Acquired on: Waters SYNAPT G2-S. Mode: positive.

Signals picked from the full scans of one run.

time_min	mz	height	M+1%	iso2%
1.33	179.070	1.3e3	-	-
1.33	289.087	1.2e3	-	-
1.33	327.166	1.2e3	-	-
1.33	425.202	1.1e3	-	-
1.33	286.089	1.0e3	-	-
1.33	169.098	9.6e2	-	-
1.33	354.079	6.3e2	-	-
1.35	174.149	9.0e3	-	-
1.35	220.063	2.4e3	-	-
1.35	299.121	2.2e3	-	-
1.35	147.045	2.1e3	-	-
1.35	137.060	1.8e3	-	-
1.35	208.063	1.2e3	-	-
1.35	312.156	1.1e3	-	-
1.35	243.098	7.5e2	-	-
1.35	197.081	7.3e2	-	-
1.35	315.166	5.1e2	-	-
1.38	239.101	8.6e3	-	-
1.38	210.076	8.2e3	-	-
1.38	282.145	7.1e3	-	-
1.38	584.267	6.4e3	-	-
1.38	217.118	4.5e3	-	-
1.38	167.082	4.4e3	-	-
1.38	211.108	4.3e3	-	-
1.38	175.108	4.2e3	-	-
1.38	269.095	3.8e3	-	-
1.38	139.087	3.4e3	-	-
1.38	286.177	3.3e3	-	-
1.38	195.113	3.3e3	-	-
1.38	130.087	3.0e3	-	-
1.38	310.176	2.9e3	-	-
1.38	167.071	2.9e3	-	-
1.38	185.092	2.6e3	-	-
1.38	191.082	2.6e3	-	-
1.38	162.111	2.2e3	-	-
1.38	288.108	1.9e3	-	-
1.38	150.056	1.9e3	-	-
1.38	270.097	1.7e3	-	-
1.38	600.262	1.6e3	-	-
1.38	129.103	1.6e3	-	-
1.38	125.071	1.5e3	-	-
1.38	449.722	1.3e3	-	-
1.38	148.077	1.1e3	-	-
1.38	343.197	9.4e2	-	-
1.38	206.093	7.9e2	-	-
1.40	244.118	8.4e3	16	-
1.40	136.062	6.8e3	-	-
1.40	196.097	6.8e3	-	-
1.40	272.113	4.7e3	-	-
1.40	170.081	4.0e3	-	-
1.40	251.102	3.9e3	-	-
1.40	198.113	3.8e3	-	-
1.40	178.086	3.8e3	-	-
1.40	382.114	3.0e3	-	-
1.40	216.087	2.3e3	-	-
1.40	168.102	2.1e3	-	-
1.40	144.047	2.1e3	-	-
1.40	182.118	2.0e3	-	-
1.40	259.129	1.8e3	-	-
1.40	207.080	1.6e3	-	-
1.40	284.111	1.5e3	-	-
1.40	177.067	1.2e3	-	-
1.40	240.123	9.6e2	-	-
1.40	141.055	9.4e2	-	-
1.40	308.063	7.1e2	-	-
1.40	146.044	5.6e2	-	-
1.40	312.105	5.4e2	-	-
1.41	163.087	8.8e3	-	-
1.41	118.086	6.7e3	-	-
1.41	598.282	6.4e3	-	-
1.41	230.103	6.0e3	-	-
1.41	268.165	5.3e3	-	-
1.41	511.251	5.0e3	-	-
1.41	553.262	4.1e3	-	-
1.41	284.160	2.6e3	-	-
1.41	242.102	2.4e3	-	-
1.41	190.053	2.1e3	-	-
1.41	198.124	2.0e3	-	-
1.41	228.135	1.9e3	-	-
1.41	383.192	1.7e3	-	-
1.41	271.075	1.1e3	-	-
1.41	137.071	9.0e2	-	-
1.41	234.078	6.8e2	-	-
1.43	178.050	8.3e3	-	-
1.43	279.100	7.4e3	-	-
1.43	122.060	7.2e3	-	-
1.43	212.092	5.0e3	-	-
1.43	150.058	4.2e3	-	-
1.43	253.129	3.3e3	-	-
1.43	213.088	3.3e3	-	-
1.43	215.139	2.9e3	-	-
1.43	349.140	1.8e3	-	-
1.43	288.144	1.0e3	-	-
1.43	149.071	7.4e2	-	-
1.45	311.074	8.6e3	-	-
1.45	171.065	8.5e3	-	-
1.45	189.123	8.4e3	-	-
1.45	160.042	7.9e3	-	-
1.45	290.150	7.1e3	-	-
1.45	253.116	7.1e3	-	-
